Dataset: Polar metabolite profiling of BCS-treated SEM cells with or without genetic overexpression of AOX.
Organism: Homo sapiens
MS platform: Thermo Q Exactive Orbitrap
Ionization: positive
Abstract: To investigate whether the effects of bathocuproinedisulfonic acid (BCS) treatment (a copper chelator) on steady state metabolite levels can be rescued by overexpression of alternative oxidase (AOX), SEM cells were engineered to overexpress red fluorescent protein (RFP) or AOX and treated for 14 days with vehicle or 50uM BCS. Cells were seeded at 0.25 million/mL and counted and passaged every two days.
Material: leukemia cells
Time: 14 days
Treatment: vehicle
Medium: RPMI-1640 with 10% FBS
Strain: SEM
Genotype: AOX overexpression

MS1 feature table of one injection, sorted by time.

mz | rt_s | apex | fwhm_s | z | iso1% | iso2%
255.158 | 120 | 4.3e5 | 9 | - | - | -
175.148 | 120 | 3.8e5 | 12 | - | - | -
167.106 | 120 | 3.6e5 | 10 | - | - | -
225.195 | 120 | 3.5e5 | 9 | - | - | -
972.725 | 120 | 3.4e5 | 18 | 1 | 55 | -
370.277 | 120 | 3.4e5 | 7 | - | - | -
272.185 | 120 | 3.2e5 | 7 | - | - | -
482.321 | 120 | 3.0e5 | 12 | - | - | -
316.210 | 120 | 2.8e5 | 10 | - | - | -
181.122 | 120 | 2.6e5 | 15 | - | - | -
256.153 | 120 | 2.3e5 | 16 | - | - | -
541.145 | 120 | 2.3e5 | 9 | - | - | -
223.168 | 120 | 2.1e5 | 9 | - | - | -
202.143 | 120 | 1.7e5 | 9 | - | - | -
251.200 | 120 | 1.7e5 | 12 | - | - | -
185.076 | 120 | 1.4e5 | 6 | - | - | -
815.690 | 122 | 5.6e5 | 27 | 1 | 45 | -
193.158 | 122 | 4.7e5 | 13 | - | - | -
165.054 | 122 | 3.9e5 | 7 | - | - | -
101.059 | 122 | 3.7e5 | 13 | - | - | -
185.117 | 122 | 2.9e5 | 7 | - | - | -
269.137 | 122 | 2.9e5 | 7 | - | - | -
249.169 | 122 | 2.4e5 | 7 | - | - | -
330.335 | 122 | 2.3e5 | 15 | - | - | -
221.138 | 122 | 1.9e5 | 10 | - | - | -
197.153 | 122 | 1.7e5 | 13 | - | - | -
183.137 | 122 | 1.7e5 | 10 | - | - | -
109.101 | 122 | 1.6e5 | 19 | - | - | -
284.184 | 122 | 1.4e5 | 12 | - | - | -
178.158 | 122 | 1.4e5 | 22 | - | - | -
207.158 | 123 | 4.5e5 | 7 | - | - | -
91.053 | 123 | 3.4e5 | 6 | - | - | -
173.080 | 123 | 3.1e5 | 15 | - | - | -
234.133 | 123 | 3.1e5 | 10 | - | - | -
225.148 | 123 | 3.0e5 | 10 | - | - | -
315.226 | 123 | 2.6e5 | 10 | - | - | -
500.303 | 123 | 1.9e5 | 7 | - | - | -
171.101 | 123 | 1.8e5 | 10 | - | - | -
157.085 | 123 | 1.3e5 | 9 | - | - | -
207.137 | 123 | 1.2e5 | 7 | - | - | -
114.037 | 125 | 4.5e5 | 7 | - | - | -
241.169 | 125 | 4.1e5 | 10 | - | - | -
312.237 | 125 | 3.1e5 | 7 | - | - | -
464.280 | 125 | 2.9e5 | 6 | - | - | -
153.090 | 125 | 2.9e5 | 12 | - | - | -
397.303 | 125 | 2.7e5 | 12 | - | - | -
517.329 | 125 | 2.7e5 | 10 | - | - | -
139.075 | 125 | 2.3e5 | 15 | - | - | -
321.017 | 125 | 2.1e5 | 6 | - | - | -
312.113 | 125 | 1.9e5 | 13 | - | - | -
229.143 | 125 | 1.3e5 | 15 | - | - | -
159.112 | 125 | 1.1e5 | 22 | - | - | -
123.080 | 126 | 4.5e5 | 22 | - | - | -
352.130 | 126 | 4.3e5 | 7 | - | - | -
252.059 | 126 | 3.7e5 | 7 | - | - | -
393.157 | 126 | 3.7e5 | 6 | - | - | -
233.078 | 126 | 3.3e5 | 6 | - | - | -
200.164 | 126 | 3.1e5 | 13 | - | - | -
220.132 | 126 | 2.6e5 | 10 | - | - | -
608.383 | 126 | 2.6e5 | 9 | - | - | -
288.216 | 126 | 2.5e5 | 9 | - | - | -
510.389 | 126 | 2.4e5 | 6 | - | - | -
373.059 | 126 | 2.4e5 | 7 | - | - | -
974.739 | 126 | 2.3e5 | 18 | - | - | -
169.085 | 126 | 2.3e5 | 16 | - | - | -
438.167 | 126 | 2.1e5 | 6 | - | - | -
241.143 | 126 | 1.9e5 | 10 | - | - | -
300.226 | 126 | 1.8e5 | 6 | - | - | -
652.406 | 126 | 1.7e5 | 6 | - | - | -
193.122 | 126 | 1.5e5 | 27 | - | - | -
508.374 | 126 | 1.5e5 | 7 | - | - | -
307.109 | 126 | 1.5e5 | 6 | - | - | -
150.127 | 126 | 1.5e5 | 109 | - | - | -
227.127 | 126 | 1.3e5 | 27 | - | - | -
223.180 | 126 | 1.3e5 | 7 | - | - | -
755.567 | 126 | 9.6e4 | 7 | - | - | -
258.205 | 128 | 5.6e5 | 9 | - | - | -
281.194 | 128 | 5.3e5 | 7 | - | - | -
564.354 | 128 | 4.6e5 | 7 | - | - | -
274.200 | 128 | 2.5e5 | 10 | - | - | -
186.148 | 128 | 1.8e5 | 12 | - | - | -
210.148 | 128 | 1.8e5 | 12 | - | - | -
584.353 | 128 | 1.8e5 | 9 | - | - | -
286.200 | 128 | 1.6e5 | 13 | - | - | -
151.111 | 128 | 1.2e5 | 19 | - | - | -
97.064 | 128 | 1.2e5 | 6 | - | - | -
520.331 | 129 | 5.6e5 | 9 | - | - | -
380.034 | 129 | 3.4e5 | 7 | - | - | -
191.127 | 129 | 3.1e5 | 7 | - | - | -
230.117 | 129 | 2.4e5 | 7 | - | - | -
115.075 | 129 | 2.1e5 | 33 | - | - | -
214.143 | 129 | 2.0e5 | 9 | - | - | -
310.109 | 129 | 1.8e5 | 15 | - | - | -
164.106 | 129 | 1.7e5 | 7 | - | - | -
240.142 | 129 | 1.6e5 | 18 | - | - | -
465.076 | 129 | 1.6e5 | 6 | - | - | -
270.169 | 129 | 1.5e5 | 7 | - | - | -
518.315 | 129 | 1.3e5 | 7 | - | - | -
215.127 | 129 | 1.2e5 | 13 | - | - | -
224.164 | 129 | 9.4e4 | 6 | - | - | -
